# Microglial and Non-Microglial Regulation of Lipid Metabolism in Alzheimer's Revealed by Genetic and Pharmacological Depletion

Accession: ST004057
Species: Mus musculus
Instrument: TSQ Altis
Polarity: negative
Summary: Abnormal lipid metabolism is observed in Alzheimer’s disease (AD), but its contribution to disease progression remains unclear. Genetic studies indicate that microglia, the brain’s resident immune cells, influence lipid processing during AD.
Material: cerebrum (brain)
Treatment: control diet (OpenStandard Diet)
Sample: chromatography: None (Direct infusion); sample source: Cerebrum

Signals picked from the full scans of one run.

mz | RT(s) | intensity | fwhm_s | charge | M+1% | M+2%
979.5 | 2 | 1.0e4 | 5 | - | - | -
874.7 | 2 | 1.0e4 | 6 | - | - | -
615.3 | 2 | 1.5e4 | 8 | - | - | -
941.1 | 2 | 1.4e4 | 7 | - | - | -
760.3 | 2 | 1.3e4 | 6 | - | - | -
641.0 | 2 | 1.1e4 | 5 | - | - | -
652.9 | 2 | 1.0e4 | 6 | - | - | -
982.4 | 2 | 9.8e3 | 5 | - | - | -
703.7 | 2 | 9.0e3 | 4 | - | - | -
843.5 | 3 | 1.6e4 | 6 | - | - | -
894.2 | 3 | 1.2e4 | 2 | - | - | -
898.0 | 3 | 1.0e4 | 6 | - | - | -
991.3 | 3 | 9.6e3 | 6 | - | - | -
961.5 | 3 | 8.1e3 | 7 | - | - | -
664.8 | 3 | 7.3e3 | 4 | - | - | -
752.6 | 4 | 2.0e4 | 6 | - | - | -
781.7 | 4 | 1.6e4 | 6 | - | - | -
814.9 | 4 | 1.6e4 | 4 | - | - | -
904.8 | 4 | 1.6e4 | 6 | - | - | -
822.4 | 4 | 1.5e4 | 5 | - | - | -
999.1 | 4 | 1.2e4 | 7 | - | - | -
941.8 | 4 | 1.1e4 | 6 | - | - | -
623.0 | 4 | 1.0e4 | 4 | 1 | 55 | -
613.1 | 4 | 1.0e4 | 3 | - | - | -
871.0 | 4 | 9.9e3 | 14 | - | - | -
952.3 | 4 | 9.4e3 | 4 | - | - | -
919.0 | 4 | 9.2e3 | 5 | - | - | -
996.9 | 4 | 6.3e3 | 5 | - | - | -
636.0 | 4 | 5.4e3 | 5 | - | - | -
640.6 | 4 | 3.8e3 | 6 | - | - | -
673.1 | 5 | 2.0e4 | 4 | - | - | -
837.6 | 5 | 1.8e4 | 6 | 1 | 44 | -
663.0 | 5 | 1.4e4 | 4 | - | - | -
984.4 | 5 | 1.4e4 | 6 | - | - | -
922.4 | 5 | 1.4e4 | 4 | - | - | -
765.9 | 5 | 1.4e4 | 5 | - | - | -
953.5 | 5 | 1.3e4 | 8 | - | - | -
658.0 | 5 | 1.2e4 | 4 | - | - | -
813.2 | 5 | 1.2e4 | 6 | - | - | -
977.5 | 5 | 1.2e4 | 3 | - | - | -
742.3 | 5 | 1.1e4 | 6 | - | - | -
912.3 | 5 | 1.1e4 | 7 | - | - | -
670.4 | 5 | 1.0e4 | 4 | - | - | -
662.2 | 5 | 9.3e3 | 7 | - | - | -
994.7 | 5 | 9.3e3 | 11 | - | - | -
660.1 | 5 | 8.7e3 | 3 | - | - | -
645.3 | 5 | 7.5e3 | 3 | - | - | -
651.4 | 5 | 7.0e3 | 7 | - | - | -
717.3 | 5 | 6.3e3 | 16 | - | - | -
663.7 | 5 | 6.2e3 | 4 | - | - | -
643.6 | 5 | 3.5e3 | 6 | - | - | -
911.5 | 5 | 3.4e3 | 5 | - | - | -
679.9 | 6 | 1.9e4 | 6 | - | - | -
750.2 | 6 | 1.8e4 | 3 | 1 | 77 | -
972.8 | 6 | 1.8e4 | 6 | - | - | -
858.6 | 6 | 1.7e4 | 6 | - | - | -
849.8 | 6 | 1.3e4 | 6 | - | - | -
721.2 | 6 | 1.3e4 | 6 | - | - | -
784.5 | 6 | 1.3e4 | 7 | - | - | -
816.3 | 6 | 1.2e4 | 5 | - | - | -
725.0 | 6 | 1.2e4 | 3 | 1 | 66 | -
782.3 | 6 | 1.2e4 | 5 | - | - | -
983.2 | 6 | 1.2e4 | 9 | - | - | -
957.3 | 6 | 1.0e4 | 5 | 1 | 79 | -
631.1 | 6 | 9.6e3 | 10 | - | - | -
649.1 | 6 | 9.4e3 | 5 | - | - | -
938.4 | 6 | 9.0e3 | 3 | - | - | -
666.2 | 6 | 8.7e3 | 4 | - | - | -
610.8 | 6 | 8.4e3 | 5 | - | - | -
611.9 | 6 | 7.5e3 | 5 | - | - | -
783.8 | 6 | 7.1e3 | 6 | - | - | -
988.6 | 6 | 6.9e3 | 4 | - | - | -
926.1 | 6 | 6.6e3 | 6 | - | - | -
947.8 | 6 | 6.1e3 | 5 | - | - | -
618.6 | 6 | 6.0e3 | 6 | - | - | -
648.3 | 6 | 4.4e3 | 6 | - | - | -
620.1 | 6 | 3.9e3 | 5 | - | - | -
844.8 | 6 | 2.7e4 | 8 | - | - | -
799.0 | 6 | 1.8e4 | 7 | - | - | -
832.1 | 6 | 1.7e4 | 6 | 1 | 58 | -
888.3 | 6 | 1.6e4 | 7 | - | - | -
693.5 | 6 | 1.6e4 | 4 | - | - | -
681.4 | 6 | 1.5e4 | 5 | - | - | -
628.3 | 6 | 1.5e4 | 6 | - | - | -
826.5 | 6 | 1.3e4 | 7 | - | - | -
927.1 | 6 | 1.2e4 | 5 | - | - | -
890.2 | 6 | 1.2e4 | 6 | - | - | -
943.0 | 6 | 1.2e4 | 7 | 1 | 78 | -
878.1 | 6 | 1.1e4 | 3 | - | - | -
603.2 | 6 | 1.1e4 | 6 | - | - | -
634.3 | 6 | 1.1e4 | 3 | - | - | -
972.1 | 6 | 1.1e4 | 3 | - | - | -
902.6 | 6 | 1.0e4 | 10 | - | - | -
602.2 | 6 | 1.0e4 | 4 | - | - | -
707.5 | 6 | 9.8e3 | 4 | - | - | -
818.0 | 6 | 9.7e3 | 2 | - | - | -
601.2 | 6 | 9.3e3 | 8 | - | - | -
625.0 | 6 | 9.2e3 | 4 | - | - | -
713.8 | 6 | 9.0e3 | 3 | - | - | -
771.6 | 6 | 8.9e3 | 6 | - | - | -
